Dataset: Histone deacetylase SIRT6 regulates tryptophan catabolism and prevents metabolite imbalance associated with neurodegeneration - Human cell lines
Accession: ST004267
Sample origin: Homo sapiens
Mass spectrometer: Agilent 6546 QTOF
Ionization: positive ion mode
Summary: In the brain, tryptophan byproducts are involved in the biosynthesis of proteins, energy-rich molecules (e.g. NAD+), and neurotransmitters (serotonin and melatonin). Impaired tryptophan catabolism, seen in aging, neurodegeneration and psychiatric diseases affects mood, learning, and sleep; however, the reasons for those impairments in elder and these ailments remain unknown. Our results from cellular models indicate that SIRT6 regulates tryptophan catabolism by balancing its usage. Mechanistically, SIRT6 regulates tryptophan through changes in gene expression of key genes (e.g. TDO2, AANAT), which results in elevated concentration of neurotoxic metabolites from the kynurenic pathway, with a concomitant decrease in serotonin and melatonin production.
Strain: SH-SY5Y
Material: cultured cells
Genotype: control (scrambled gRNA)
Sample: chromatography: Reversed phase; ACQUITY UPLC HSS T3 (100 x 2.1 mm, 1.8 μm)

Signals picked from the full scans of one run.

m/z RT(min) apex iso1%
501.848 15.34 2.1e5 61
499.370 15.34 1.8e5 56
957.631 15.34 1.6e5 55
465.820 15.38 1.1e6 51
468.297 15.38 6.2e5 55
463.342 15.38 4.4e5 52
913.605 15.38 3.3e5 50
479.835 15.38 2.3e5 56
477.357 15.38 1.9e5 53
708.511 15.40 6.9e5 -
908.650 15.40 4.4e5 50
443.807 15.44 1.2e6 51
864.624 15.44 9.8e5 47
446.284 15.44 7.5e5 50
869.580 15.44 7.2e5 49
441.329 15.44 4.6e5 48
457.822 15.44 2.6e5 46
892.655 15.44 2.2e5 50
885.553 15.44 2.2e5 49
820.598 15.49 1.8e6 44
825.554 15.49 1.5e6 46
421.794 15.49 1.0e6 47
424.271 15.49 8.0e5 44
848.629 15.49 4.1e5 45
841.527 15.49 4.0e5 43
419.316 15.49 2.2e5 47
644.493 15.49 1.7e5 37
600.467 15.53 2.8e5 35
605.422 15.53 2.0e5 33
776.573 15.55 2.8e6 43
781.528 15.55 2.6e6 43
797.501 15.55 6.1e5 43
804.603 15.55 5.8e5 45
402.258 15.55 4.9e5 43
399.780 15.55 2.5e5 47
556.441 15.57 3.9e5 32
561.396 15.57 3.1e5 31
732.547 15.59 4.4e6 40
737.502 15.59 3.9e6 40
753.475 15.59 9.2e5 41
760.577 15.59 8.2e5 44
512.415 15.61 5.3e5 30
517.370 15.61 4.3e5 29
688.521 15.63 6.0e6 38
693.476 15.63 5.0e6 38
709.449 15.63 1.1e6 40
716.551 15.63 1.1e6 40
473.344 15.65 6.8e5 26
468.389 15.65 5.2e5 27
429.318 15.67 9.8e5 26
408.368 15.67 3.4e5 26
424.363 15.67 3.3e5 28
452.394 15.67 2.6e5 27
644.495 15.70 7.3e6 36
649.450 15.70 5.5e6 36
665.423 15.70 1.2e6 36
672.525 15.70 1.2e6 40
385.292 15.70 5.8e5 23
380.336 15.70 2.2e5 25
600.469 15.74 9.1e6 33
605.424 15.74 7.1e6 33
628.499 15.74 1.5e6 36
621.397 15.74 1.3e6 34
556.443 15.78 1.0e7 30
561.398 15.78 8.4e6 30
584.473 15.78 2.1e6 33
577.371 15.78 1.3e6 32
517.372 15.82 8.9e6 27
512.416 15.82 8.8e6 28
540.447 15.82 2.5e6 33
533.344 15.82 1.0e6 30
473.346 15.84 1.2e7 25
468.390 15.84 6.0e6 26
496.421 15.84 3.5e6 30
489.318 15.84 7.2e5 26
429.319 15.86 1.2e7 22
424.363 15.86 3.3e6 28
452.394 15.86 3.1e6 29
445.292 15.86 4.1e5 24
385.293 15.88 8.8e6 21
341.266 15.88 3.3e6 22
408.368 15.88 3.1e6 27
380.337 15.88 2.2e6 25
364.342 15.88 1.3e6 23
336.310 15.88 7.9e5 19
297.240 15.88 4.6e5 20
401.266 15.88 3.0e5 26
363.310 15.88 2.6e5 26
357.240 15.88 1.6e5 25
319.284 15.88 1.6e5 20
685.434 16.05 2.8e5 -
440.373 16.20 3.2e5 31
417.297 16.22 4.5e5 28
373.271 16.22 3.5e5 28
482.405 16.28 7.6e5 -
658.509 16.28 2.7e5 40
422.383 16.30 6.2e5 26
614.483 16.32 4.0e5 -
619.438 16.32 3.0e5 35
570.457 16.34 5.6e5 32
575.412 16.34 4.5e5 -
526.431 16.38 7.6e5 30
531.386 16.38 6.5e5 -
487.360 16.41 1.0e6 30
510.436 16.41 3.3e5 32
746.561 16.41 1.9e5 43
443.334 16.43 1.6e6 26
438.378 16.43 5.8e5 26
394.352 16.43 4.9e5 24
466.409 16.43 4.0e5 28
400.311 16.43 2.7e5 17
483.408 16.43 2.1e5 -
378.357 16.45 4.1e5 26
702.535 16.45 2.8e5 45
707.490 16.45 2.1e5 -
350.326 16.45 1.6e5 26
658.509 16.49 4.2e5 37
663.464 16.49 3.1e5 39
614.483 16.51 5.6e5 34
915.760 16.51 1.7e5 60
619.438 16.53 4.2e5 36
570.457 16.55 7.0e5 31
575.412 16.55 5.6e5 32
526.431 16.59 7.5e5 -
531.386 16.59 7.1e5 31
554.462 16.59 2.0e5 36
399.308 16.64 1.2e6 -
355.282 16.64 8.2e5 20
413.266 16.66 2.7e5 29
436.341 16.68 1.7e5 34
584.472 16.97 2.2e5 32
589.428 16.99 1.6e5 36
540.446 17.01 3.0e5 32
413.323 17.03 4.9e5 25
496.420 17.03 3.1e5 30
369.297 17.03 2.8e5 24
452.394 17.03 2.4e5 32
408.368 17.03 2.0e5 28
102.128 17.09 3.8e5 8
736.542 17.14 4.7e5 52
892.655 17.16 1.6e5 51
876.661 17.20 3.3e5 49
848.629 17.20 2.3e5 47
853.585 17.20 2.3e5 47
612.503 17.22 2.1e5 37
832.635 17.24 6.3e5 47
568.478 17.24 4.5e5 33
809.558 17.24 3.2e5 46
804.603 17.24 2.9e5 49
436.399 17.26 1.2e6 27
480.425 17.26 9.6e5 29
392.373 17.26 8.0e5 23
524.451 17.26 7.5e5 30
938.837 17.26 3.1e5 68
912.821 17.26 2.1e5 62
708.511 17.28 3.1e6 49
788.609 17.28 9.0e5 45
765.532 17.28 4.6e5 42
760.577 17.28 3.8e5 43
744.582 17.30 9.3e5 43
721.506 17.32 9.5e5 44
716.551 17.32 5.0e5 41
737.480 17.32 2.4e5 40
700.556 17.35 7.1e5 44
672.525 17.35 5.0e5 37
677.481 17.37 1.3e6 39
693.454 17.37 4.3e5 38
656.530 17.39 4.1e5 38
628.498 17.39 3.6e5 35
633.454 17.41 2.1e6 35
649.428 17.41 4.2e5 35
605.402 17.43 3.1e5 34
685.435 17.43 2.9e5 48
612.503 17.43 2.4e5 38
584.472 17.43 1.9e5 36
64.016 17.45 1.1e7 -
589.428 17.45 2.4e6 33
80.948 17.45 1.7e5 -
545.402 17.47 2.4e6 32
568.478 17.47 2.0e5 34
561.376 17.47 2.0e5 33
501.376 17.49 2.2e6 31
64.035 17.49 4.5e5 -
105.042 17.49 3.7e5 5
524.451 17.49 1.6e5 36
457.350 17.51 2.1e6 28
90.977 17.51 1.8e6 1
413.324 17.51 1.6e6 25
369.297 17.51 9.0e5 21
226.951 17.51 4.8e5 4
158.964 17.51 4.7e5 2
65.019 17.51 3.2e5 -
480.425 17.51 1.7e5 32
540.446 17.53 2.8e5 32
496.420 17.55 4.9e5 28
452.394 17.55 4.7e5 27
101.071 17.55 3.2e5 6
408.368 17.55 3.0e5 26
701.409 17.55 3.0e5 46
118.086 17.58 4.2e6 6
156.042 17.58 8.1e5 6
136.062 17.58 2.7e5 6
140.068 17.60 1.3e6 6
144.982 17.72 5.1e5 5
147.076 17.74 3.0e5 6
308.091 17.76 4.8e5 15
790.558 17.76 2.8e5 46
145.170 17.76 2.7e5 9
223.988 17.78 1.8e5 17
117.139 17.80 2.2e5 -
184.986 17.89 4.6e6 6
143.959 17.89 6.7e5 4
73.532 17.89 3.0e5 -
188.979 17.89 2.7e5 6
99.969 17.89 2.6e5 -
140.996 17.89 2.0e5 -
151.035 17.89 1.8e5 16
90.507 17.91 7.9e6 -
91.505 17.91 2.8e6 -
111.020 17.91 2.3e6 -
112.018 17.91 9.6e5 -
91.008 17.91 5.7e5 -
92.504 17.91 5.1e5 -
69.994 17.91 4.0e5 -
92.006 17.91 3.2e5 -
111.522 17.91 2.5e5 -
70.991 17.91 1.7e5 -
167.013 17.95 2.7e5 5
181.988 17.95 2.4e5 6
125.986 17.95 1.7e5 -
140.962 17.95 1.6e5 -
81.521 17.97 9.1e5 -
89.008 17.97 6.0e5 -
61.007 17.99 2.4e5 -
657.234 18.16 2.6e5 30
60.044 18.39 1.0e6 3
89.519 19.16 2.7e5 -
122.964 19.18 1.8e5 -
110.020 19.20 5.4e5 -
68.993 19.20 2.2e5 -
89.507 19.22 5.2e6 -
182.985 19.22 1.5e6 8
90.008 19.22 5.0e5 -
88.509 19.22 3.8e5 -
141.959 19.31 1.0e6 5
